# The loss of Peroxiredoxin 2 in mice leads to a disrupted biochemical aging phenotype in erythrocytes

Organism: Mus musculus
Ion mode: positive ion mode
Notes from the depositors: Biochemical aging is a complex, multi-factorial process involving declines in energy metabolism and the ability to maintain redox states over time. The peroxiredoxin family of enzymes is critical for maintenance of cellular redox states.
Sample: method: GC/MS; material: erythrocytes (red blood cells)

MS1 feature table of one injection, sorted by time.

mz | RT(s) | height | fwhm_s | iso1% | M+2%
88.9 | 1064 | 8.0e4 | 2 | - | -
72.4 | 1064 | 2.1e5 | 2 | - | -
265.3 | 1064 | 1.2e5 | 1 | - | -
134.1 | 1064 | 8.4e4 | 2 | - | -
203.9 | 1064 | 7.2e4 | 3 | - | -
356.3 | 1064 | 8.7e4 | 2 | - | -
162.9 | 1064 | 7.8e4 | 2 | - | -
251.3 | 1065 | 1.0e5 | 1 | - | -
205.6 | 1065 | 1.5e5 | 3 | - | -
132.5 | 1065 | 8.0e4 | 1 | - | -
204.8 | 1066 | 1.5e5 | 4 | - | -
95.4 | 1066 | 9.6e4 | 1 | - | -
279.8 | 1066 | 1.0e5 | 2 | - | -
135.2 | 1067 | 1.2e5 | 2 | - | -
195.1 | 1067 | 8.2e4 | 2 | - | -
278.8 | 1067 | 7.2e4 | 5 | - | -
190.7 | 1067 | 1.5e5 | 2 | - | -
194.1 | 1067 | 1.0e5 | 3 | - | -
269.1 | 1067 | 9.0e4 | 4 | - | -
97.1 | 1067 | 7.5e4 | 2 | - | -
204.3 | 1067 | 9.0e4 | 7 | - | -
503.4 | 1067 | 8.2e4 | 1 | - | -
162.4 | 1067 | 7.7e4 | 1 | - | -
266.2 | 1067 | 9.2e4 | 3 | - | -
219.0 | 1067 | 9.0e4 | 1 | - | -
146.2 | 1068 | 1.5e5 | 2 | - | -
145.5 | 1068 | 7.5e4 | 2 | - | -
163.1 | 1068 | 6.9e4 | 3 | - | -
95.8 | 1069 | 1.6e5 | 3 | - | -
401.2 | 1069 | 8.5e4 | 10 | - | -
293.3 | 1069 | 6.8e4 | 2 | - | -
177.2 | 1069 | 1.1e5 | 2 | - | -
89.1 | 1069 | 7.0e4 | 2 | - | -
279.5 | 1070 | 9.2e4 | 7 | - | -
77.0 | 1070 | 8.5e4 | 1 | - | -
197.2 | 1070 | 1.0e5 | 2 | - | -
149.1 | 1070 | 1.0e5 | 2 | - | -
429.9 | 1071 | 9.1e4 | 2 | - | -
416.1 | 1071 | 7.7e4 | 1 | - | -
131.2 | 1071 | 7.4e4 | 1 | - | -
87.2 | 1071 | 7.0e4 | 2 | - | -
250.3 | 1071 | 7.0e4 | 2 | - | -
95.4 | 1071 | 7.6e4 | 2 | - | -
356.1 | 1072 | 8.8e4 | 4 | - | -
268.2 | 1072 | 7.4e4 | 8 | - | -
252.8 | 1072 | 8.4e4 | 3 | - | -
71.8 | 1072 | 7.1e4 | 1 | - | -
131.2 | 1073 | 8.0e4 | 3 | - | -
163.1 | 1073 | 7.5e4 | 1 | - | -
284.1 | 1073 | 7.3e4 | 2 | - | -
72.2 | 1073 | 1.5e5 | 4 | - | -
149.4 | 1073 | 7.7e4 | 2 | - | -
280.0 | 1073 | 8.5e4 | 2 | - | -
251.1 | 1073 | 8.4e4 | 3 | - | -
194.2 | 1073 | 8.2e4 | 2 | - | -
205.3 | 1074 | 1.9e5 | 6 | - | -
222.2 | 1074 | 8.5e4 | 1 | - | -
431.2 | 1074 | 7.8e4 | 3 | - | -
354.5 | 1074 | 1.2e5 | 2 | - | -
177.1 | 1074 | 1.4e5 | 5 | - | -
95.8 | 1074 | 2.1e5 | 2 | - | -
280.3 | 1075 | 1.6e5 | 2 | - | -
264.8 | 1075 | 1.1e5 | 3 | - | -
96.8 | 1075 | 7.3e4 | 4 | - | -
204.9 | 1076 | 1.2e5 | 1 | - | -
266.4 | 1076 | 9.9e4 | 2 | - | -
399.1 | 1076 | 8.2e4 | 4 | - | -
117.0 | 1076 | 1.2e5 | 1 | - | -
205.8 | 1076 | 1.7e5 | 1 | - | -
265.1 | 1076 | 1.7e5 | 3 | - | -
325.0 | 1077 | 1.8e5 | 8 | - | -
269.2 | 1077 | 8.6e4 | 2 | - | -
344.1 | 1077 | 7.3e4 | 4 | - | -
429.1 | 1077 | 2.1e5 | 6 | - | -
103.0 | 1078 | 8.4e4 | 4 | - | -
146.2 | 1078 | 8.3e4 | 1 | - | -
204.4 | 1079 | 1.1e5 | 2 | - | -
295.1 | 1080 | 7.0e4 | 2 | - | -
95.2 | 1080 | 7.5e4 | 3 | - | -
415.1 | 1082 | 1.1e5 | 5 | - | -
